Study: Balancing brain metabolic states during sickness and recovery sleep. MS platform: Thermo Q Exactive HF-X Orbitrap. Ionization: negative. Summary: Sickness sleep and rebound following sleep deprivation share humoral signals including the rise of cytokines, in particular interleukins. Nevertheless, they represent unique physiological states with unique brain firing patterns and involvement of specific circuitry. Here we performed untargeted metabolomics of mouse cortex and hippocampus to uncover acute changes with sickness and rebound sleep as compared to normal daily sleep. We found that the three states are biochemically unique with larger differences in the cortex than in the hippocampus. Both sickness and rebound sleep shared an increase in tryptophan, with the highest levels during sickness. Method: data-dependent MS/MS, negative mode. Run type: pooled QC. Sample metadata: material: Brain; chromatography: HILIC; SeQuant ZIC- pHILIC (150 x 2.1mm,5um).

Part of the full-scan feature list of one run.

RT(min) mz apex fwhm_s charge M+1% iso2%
10.85 205.9385 1.7e6 10 - - -
10.85 94.9974 5.4e5 4 - - -
10.85 408.8355 5.0e5 5 - - -
10.86 186.9355 4.6e6 15 - - -
10.86 196.9148 1.4e6 12 - - -
10.86 315.8498 6.9e5 15 - - -
10.86 68.7219 4.9e5 21 - - -
10.87 173.9489 3.9e6 14 - - -
10.87 403.8318 1.9e6 9 - - -
10.87 550.8426 1.2e6 16 - - -
10.87 214.9365 1.1e6 12 - - -
10.87 406.8400 1.1e6 13 - - -
10.87 372.8898 1.0e6 12 - - -
10.87 80.9632 9.9e5 8 - - -
10.88 87.7311 4.9e6 13 - - -
10.88 87.7320 3.5e6 13 - - -
10.88 790.8317 2.7e6 13 - - -
10.88 966.7960 2.5e6 8 - - -
10.88 131.7225 7.6e5 15 - - -
10.88 726.8083 6.0e5 5 - - -
10.88 239.0606 5.7e5 14 - - -
10.89 157.5199 2.2e6 8 - - -
10.89 352.8418 1.8e6 11 - - -
10.89 249.8847 1.2e6 14 - - -
10.89 87.2112 1.0e6 9 - - -
10.89 430.2874 6.9e5 18 - - -
10.89 131.7239 6.7e5 15 - - -
10.89 250.8822 5.9e5 9 - - -
10.90 87.4762 3.3e6 12 - - -
10.90 174.9702 3.3e6 8 - - -
10.90 174.9483 2.3e6 10 - - -
10.90 201.4123 2.2e6 12 - - -
10.90 86.7390 1.2e6 14 - - -
10.90 203.4153 8.6e5 9 - - -
10.90 173.7809 5.7e5 15 - - -
10.91 878.8139 3.9e6 25 - - -
10.91 350.9086 3.6e6 11 - - -
10.91 350.9103 3.3e6 11 - - -
10.91 350.9741 2.3e6 9 - - -
10.91 174.9989 2.2e6 17 - - -
10.91 407.8380 1.3e6 12 - - -
10.91 76.9797 9.4e5 7 - - -
10.91 579.7960 8.2e5 14 - - -
10.91 286.8965 7.4e5 16 - - -
10.93 76.9700 4.6e5 12 - - -
10.94 174.9442 2.6e6 6 - - -
10.94 272.8874 2.3e6 17 - - -
10.94 350.9372 1.3e6 9 - - -
10.94 276.8858 9.0e5 12 - - -
10.94 102.0559 7.0e5 23 - - -
10.94 305.0685 5.4e5 10 - - -
10.95 174.0408 1.9e6 83 - - -
10.95 432.8350 7.5e5 13 - - -
10.97 301.3733 9.2e5 7 - - -
10.98 374.8784 5.4e6 19 - - -
10.98 248.8867 1.3e6 11 - - -
10.98 281.9338 9.0e5 18 - - -
10.98 132.0301 6.6e5 8 - - -
10.98 386.8578 6.0e5 5 - - -
10.99 68.7214 4.8e5 25 - - -
11.00 115.0763 5.2e6 8 1 11 -
11.00 275.8817 3.7e6 28 - - -
11.00 112.0515 1.3e6 90 - - -
11.03 134.0471 6.7e5 36 - - -
11.04 88.9879 1.7e6 8 - - -
11.04 86.9689 1.3e6 3 - - -
11.05 256.8713 2.1e6 26 - - -
11.08 174.9760 5.8e6 4 - - -
11.08 116.9642 4.7e5 6 - - -
11.09 96.9599 5.1e6 4 - - -
11.09 101.0606 5.0e6 21 1 9 -
11.09 93.0344 4.9e6 22 - - -
11.09 173.0092 3.2e6 8 - - -
11.09 156.9498 1.6e6 23 - - -
11.10 174.9744 6.0e6 10 - - -
11.10 174.9695 1.3e6 9 - - -
11.10 85.0294 6.9e5 20 - - -
11.12 138.9705 4.4e6 8 - - -
11.12 156.9295 1.6e6 4 - - -
11.12 129.0192 1.0e6 10 - - -
11.12 234.9356 8.7e5 9 - - -
11.13 115.0763 5.5e6 8 - - -
11.14 174.9385 5.2e6 3 - - -
11.15 448.8881 1.1e6 11 - - -
11.17 101.0607 4.7e6 3 - - -
11.17 121.0293 4.6e6 11 - - -
11.17 143.1076 4.1e6 36 - - -
11.17 129.0920 2.8e6 26 - - -
11.18 175.6322 2.7e6 8 - - -
11.18 171.1390 2.0e6 109 - - -
11.18 174.9436 1.6e6 5 - - -
11.18 166.9936 1.3e6 96 - - -
11.18 199.1702 1.2e6 430 - - -
11.18 196.9232 4.6e5 7 - - -
11.19 174.9153 7.7e5 13 - - -
11.19 98.9558 6.1e5 8 - - -
11.21 101.0607 5.0e6 5 - - -
11.21 87.0450 3.8e6 48 - - -
11.21 129.0920 2.7e6 10 - - -
11.21 196.8852 4.9e5 8 - - -
11.22 194.9273 5.6e6 8 - - -
11.22 174.9526 4.8e6 3 - - -
11.25 275.0173 1.0e6 7 - - -
11.25 152.0352 6.7e5 453 - - -
11.26 93.0345 4.5e6 9 - - -
11.26 174.9985 7.4e5 13 - - -
11.27 234.9356 6.5e5 4 - - -
11.31 442.0170 1.8e6 9 1 11 -
11.31 86.9812 6.6e5 12 - - -
11.33 174.9752 4.0e6 7 - - -
11.33 87.0450 3.8e6 7 - - -
11.34 176.9357 1.8e6 58 - - -
11.34 105.9893 7.8e5 96 - - -
11.35 96.9695 3.2e6 17 - - -
11.37 174.9525 5.6e6 11 - - -
11.37 121.0293 4.8e6 10 - - -
11.38 78.9585 1.0e6 7 - - -
11.38 352.8997 6.0e5 40 - - -
11.39 174.9624 1.9e6 12 - - -
11.39 174.2849 1.6e6 6 - - -
11.39 175.6320 1.5e6 11 - - -
11.39 156.9522 5.1e5 7 - - -
11.41 101.0607 4.9e6 9 - - -
11.41 350.9333 5.4e5 49 - - -
11.42 121.0294 4.8e6 6 - - -
11.42 174.9610 3.4e6 28 - - -
11.42 234.9358 8.1e5 11 - - -
11.42 366.9835 6.4e5 7 - - -
11.42 174.9991 6.0e5 10 - - -
11.43 174.9376 3.6e6 8 - - -
11.43 111.0086 3.1e6 9 1 8 -
11.43 216.9252 6.6e5 167 - - -
11.46 87.0086 5.4e5 12 - - -
11.48 157.1232 5.5e6 13 - - -
11.49 129.0920 2.9e6 12 - - -
11.49 156.9424 1.1e6 23 - - -
11.52 116.9284 3.3e6 4 - - -
11.52 217.8932 5.6e5 10 - - -
11.53 176.9606 5.0e6 5 - - -
11.53 394.8370 5.1e5 43 - - -
11.55 93.0345 4.8e6 6 - - -
11.55 138.0195 4.1e6 7 - - -
11.55 143.1076 4.1e6 3 - - -
11.55 87.0450 3.8e6 7 - - -
11.55 128.0352 3.7e6 8 - - -
11.55 156.9619 8.2e5 17 - - -
11.55 305.8752 7.8e5 8 2 36 -
11.56 157.1232 5.4e6 8 - - -
11.56 121.0293 4.8e6 6 - - -
11.56 168.9907 3.8e6 9 - - -
11.56 219.1753 3.5e6 58 - - -
11.56 116.9284 3.3e6 4 - - -
11.56 96.9695 2.9e6 6 - - -
11.56 73.0294 2.5e6 51 - - -
11.56 514.9525 1.4e6 9 1 9 -
11.56 234.9358 7.7e5 19 - - -
11.57 205.0352 8.4e5 7 - - -
11.57 134.0471 6.8e5 21 - - -
11.59 174.9523 3.5e6 11 - - -
11.59 129.0920 2.9e6 7 - - -
11.60 93.0345 4.6e6 10 - - -
11.60 157.9493 1.1e6 64 - - -
11.61 115.0763 5.3e6 6 - - -
11.61 174.9374 2.6e6 5 - - -
11.61 73.0295 2.3e6 6 - - -
11.61 175.6326 8.0e5 7 - - -
11.61 156.9297 7.4e5 9 - - -
11.61 254.9229 5.0e5 34 - - -
11.63 116.9284 3.7e6 6 - - -
11.63 314.8995 2.8e6 10 - - -
11.64 174.9634 8.7e5 10 - - -
11.67 176.9606 4.7e6 7 - - -
11.67 138.0195 4.4e6 18 - - -
11.67 175.6317 1.1e6 6 - - -
11.67 156.9429 8.7e5 9 - - -
11.71 128.0352 4.1e6 13 - - -
11.71 129.0920 3.0e6 4 - - -
11.71 462.0669 8.1e5 8 - - -
11.71 368.9993 4.8e5 7 - - -
11.73 121.0294 5.0e6 13 - - -
11.73 176.9606 4.3e6 5 - - -
11.73 143.1076 4.0e6 13 - - -
11.73 84.0090 2.0e6 11 - - -
11.73 230.5296 1.3e6 8 2 18 -
11.73 93.0012 1.3e6 79 - - -
11.73 115.0399 1.2e6 85 - - -
11.73 156.9624 6.4e5 10 - - -
11.73 350.9077 5.0e5 21 - - -
11.74 191.0196 3.3e6 8 - - -
11.76 157.1232 5.2e6 12 - - -
11.78 156.9305 6.0e5 14 - - -
11.80 101.0607 5.0e6 22 - - -
11.80 89.0243 1.4e6 96 - - -
11.80 432.8660 7.5e5 20 - - -
11.81 256.9022 4.3e6 19 - - -
11.81 174.9524 3.4e6 19 - - -
11.81 129.0920 3.0e6 7 - - -
11.84 138.0196 4.1e6 5 - - -
11.84 116.9284 3.8e6 15 - - -
11.84 174.9381 2.1e6 8 - - -
11.87 332.9100 1.4e6 59 - - -
11.88 156.9423 6.4e5 8 - - -
11.90 174.9695 5.1e5 12 - - -
11.91 84.0090 1.9e6 8 - - -
11.91 174.9766 1.2e6 8 - - -
11.93 521.9835 5.0e5 8 - - -
11.94 121.0294 4.8e6 13 - - -
11.94 93.0345 4.8e6 21 - - -
11.95 138.0195 4.5e6 14 - - -
11.95 143.1076 4.0e6 10 - - -
11.95 174.9371 1.8e6 6 - - -
11.97 174.2849 8.7e5 14 - - -
11.97 175.6321 8.7e5 14 - - -
11.99 168.9908 1.8e6 8 - - -
12.01 338.9886 3.1e6 8 1 8 -
12.01 129.0920 3.0e6 11 - - -
12.01 514.9527 7.2e5 9 - - -
12.01 234.9358 6.6e5 35 - - -
12.02 101.0607 5.2e6 19 - - -
12.02 143.1076 3.9e6 5 - - -
12.02 219.1753 3.4e6 27 - - -
12.02 96.9695 2.1e6 6 - - -
12.04 174.9529 2.4e6 16 - - -
12.04 73.0294 2.3e6 10 - - -
12.07 157.1233 5.4e6 6 - - -
12.07 115.0763 5.3e6 21 - - -
12.07 116.9284 4.1e6 7 - - -
12.07 128.0353 3.4e6 6 - - -
12.07 334.8894 5.1e5 29 - - -
12.08 174.9378 1.8e6 7 - - -
12.08 151.0400 9.2e5 210 1 13 -
12.09 156.9498 6.2e5 34 - - -
12.12 156.9612 5.6e5 21 - - -
12.14 121.0294 4.8e6 10 - - -
12.14 143.1077 4.0e6 6 - - -
12.14 84.0090 2.1e6 14 - - -
12.14 96.9696 2.0e6 7 - - -
12.16 174.9523 2.4e6 30 - - -
12.18 138.0196 4.4e6 10 - - -
12.18 219.1753 3.3e6 4 - - -
12.18 128.0352 3.2e6 10 - - -
12.18 174.9755 1.9e6 10 - - -
12.18 174.9390 1.2e6 4 - - -
12.19 115.0763 5.4e6 8 - - -
12.19 236.9123 6.8e5 9 - - -
12.22 87.0451 3.5e6 6 - - -
12.25 129.0920 2.8e6 6 - - -
12.25 174.9635 6.1e5 8 - - -
12.26 93.0345 4.9e6 8 - - -
12.28 87.0451 3.8e6 14 - - -
12.29 138.0196 4.4e6 7 - - -
12.29 116.9284 4.2e6 12 - - -
12.29 143.1076 4.0e6 9 - - -
12.29 112.0515 9.4e5 140 - - -
12.30 101.0607 5.0e6 18 - - -
12.30 336.8686 1.6e6 18 - - -
12.32 84.0090 2.1e6 18 - - -
12.35 174.9744 1.5e6 7 - - -
12.35 115.0399 1.1e6 61 - - -
12.36 73.0294 2.4e6 20 - - -
12.37 89.0244 1.5e6 7 - - -
12.40 138.0196 4.2e6 4 - - -
12.40 116.9285 4.1e6 3 - - -
12.40 143.1076 4.0e6 5 - - -
12.40 96.9696 2.0e6 3 - - -
12.45 174.9379 1.4e6 5 - - -
12.46 116.9284 4.3e6 6 - - -
12.46 129.0920 2.9e6 10 - - -
12.46 93.0012 1.2e6 49 - - -
12.48 138.0195 4.1e6 3 - - -
12.48 176.9606 2.9e6 9 - - -
12.49 115.0763 5.4e6 8 - - -
12.49 121.0294 5.0e6 3 - - -
12.49 93.0345 4.9e6 7 - - -
12.49 96.9695 1.9e6 5 - - -
12.50 143.1076 4.0e6 5 - - -
12.50 87.0451 3.9e6 8 - - -
12.52 174.9747 1.4e6 6 - - -
12.55 121.0294 4.8e6 3 - - -
12.55 96.9695 2.0e6 3 - - -
12.56 115.0763 5.5e6 6 - - -
12.56 116.9284 4.4e6 7 - - -
12.56 138.0195 4.3e6 6 - - -
12.56 73.0294 2.3e6 4 - - -
12.57 176.9606 2.7e6 9 - - -
12.57 84.0090 2.0e6 9 - - -
12.57 166.9936 1.3e6 32 - - -
12.59 94.9903 5.8e6 6 1 2 -
12.59 121.0294 4.8e6 9 - - -
12.59 156.9498 4.8e5 11 - - -
12.60 128.0352 2.7e6 6 - - -
12.60 174.9753 1.4e6 9 - - -
12.62 174.9522 2.0e6 36 - - -
12.63 96.9695 1.9e6 6 - - -
12.63 84.0090 1.9e6 11 - - -
12.63 117.9286 5.4e5 132 - - -
12.69 87.0450 3.8e6 17 - - -
12.69 176.9606 2.8e6 8 - - -
12.70 101.0607 4.9e6 6 - - -
12.72 143.1076 3.9e6 12 - - -
12.72 174.9762 1.2e6 9 - - -
12.72 320.0621 4.9e5 8 - - -
12.73 129.0921 2.7e6 10 - - -
12.75 174.9529 2.2e6 18 - - -
12.76 121.0293 4.9e6 7 - - -
12.76 219.1753 3.3e6 22 - - -
12.77 374.8662 5.4e5 125 - - -
12.79 156.9422 5.0e5 8 - - -
12.80 93.0345 5.2e6 11 - - -
12.80 138.0195 4.5e6 4 - - -
12.80 174.9389 1.3e6 6 - - -
12.82 89.0243 1.2e6 9 - - -
12.83 115.0763 5.4e6 3 - - -
12.83 128.0352 2.8e6 9 - - -
12.83 73.0294 2.5e6 3 - - -
12.83 726.7946 1.5e6 129 - - -
12.83 174.9376 1.3e6 10 - - -
12.85 94.9805 6.0e6 15 - - -
12.85 129.0920 3.1e6 8 - - -
12.85 176.9606 2.7e6 8 - - -
12.85 84.0090 2.1e6 10 1 6 -
12.87 115.0763 5.4e6 3 - - -
12.89 94.9903 5.0e6 7 - - -
12.89 129.0920 3.0e6 14 - - -
12.89 73.0294 2.5e6 3 - - -
12.90 94.9806 5.8e6 6 - - -
12.92 78.9590 6.1e6 4 - - -
12.92 175.6320 7.3e5 8 - - -
12.92 174.2849 7.2e5 8 - - -
12.93 93.0345 4.8e6 8 - - -
12.93 87.0450 3.7e6 3 - - -
12.93 176.9606 2.6e6 8 - - -
12.96 174.9523 1.9e6 17 - - -
12.96 174.9755 1.2e6 5 - - -
12.99 157.1232 5.4e6 41 - - -
12.99 121.0294 5.2e6 12 - - -
12.99 87.0450 3.8e6 6 - - -
12.99 73.0294 2.2e6 6 - - -
12.99 174.9529 1.9e6 11 - - -
13.00 78.9590 5.9e6 6 - - -
13.02 89.0243 1.3e6 8 - - -
13.03 174.9609 1.4e6 27 - - -
13.06 78.9590 5.7e6 7 - - -
13.06 115.0763 5.4e6 13 - - -
13.06 174.9380 1.3e6 14 - - -
13.07 93.0344 4.8e6 21 - - -
13.07 176.9606 2.6e6 3 - - -
13.09 138.0195 4.4e6 5 - - -
13.09 143.1076 3.9e6 3 - - -
13.09 317.8738 1.3e6 9 - - -
13.11 87.0450 3.9e6 4 - - -
13.11 358.9064 6.1e5 253 - - -
13.13 121.0293 4.9e6 4 - - -
13.13 116.9284 4.1e6 9 - - -
13.13 174.9522 1.6e6 10 - - -
13.14 219.1753 3.1e6 6 - - -
13.14 73.0294 2.4e6 13 - - -
13.16 89.0243 1.5e6 10 1 4 -
13.17 138.0195 4.5e6 9 - - -
13.19 174.9524 1.6e6 11 - - -
13.20 94.9805 5.7e6 14 - - -
13.20 121.0293 4.9e6 7 - - -
13.20 174.9749 1.3e6 10 - - -
13.20 174.9399 5.7e5 6 - - -
13.21 73.0294 2.2e6 4 - - -
13.21 84.0090 2.0e6 21 - - -
13.21 93.0012 1.0e6 6 - - -
13.23 219.1752 3.0e6 7 - - -
13.23 174.9610 1.5e6 95 - - -
13.24 176.9606 2.5e6 21 - - -
13.26 174.9375 1.3e6 11 - - -
13.27 116.9284 4.2e6 5 - - -
13.27 87.0450 3.6e6 9 - - -
13.29 129.0920 2.8e6 10 - - -
13.29 96.9695 1.7e6 15 - - -
13.30 143.1076 3.9e6 16 - - -
13.31 174.9524 1.5e6 8 - - -
13.33 101.0606 5.1e6 15 - - -
13.33 116.9284 4.1e6 8 - - -
13.33 84.0090 1.9e6 4 - - -
13.33 96.9695 1.6e6 6 - - -
13.34 94.9903 4.4e6 28 - - -
13.34 87.0450 3.7e6 4 - - -
13.34 129.0919 2.7e6 4 - - -
13.36 89.0243 1.3e6 13 - - -
13.36 175.6319 5.5e5 10 - - -
13.36 174.2849 5.3e5 9 - - -
13.37 78.9590 5.4e6 10 - - -
13.40 128.0352 2.4e6 9 - - -
13.40 73.0294 2.3e6 13 - - -
13.40 171.1392 1.8e6 9 - - -
13.40 115.0399 1.1e6 21 - - -
13.42 174.9372 1.1e6 8 - - -
13.43 129.0920 3.0e6 5 - - -
13.44 138.0196 4.3e6 3 - - -
13.44 84.0090 1.8e6 9 - - -
13.47 101.0607 5.1e6 8 - - -
13.47 143.1076 3.8e6 8 - - -
13.47 128.0352 2.2e6 3 - - -
13.49 93.0345 4.6e6 8 - - -
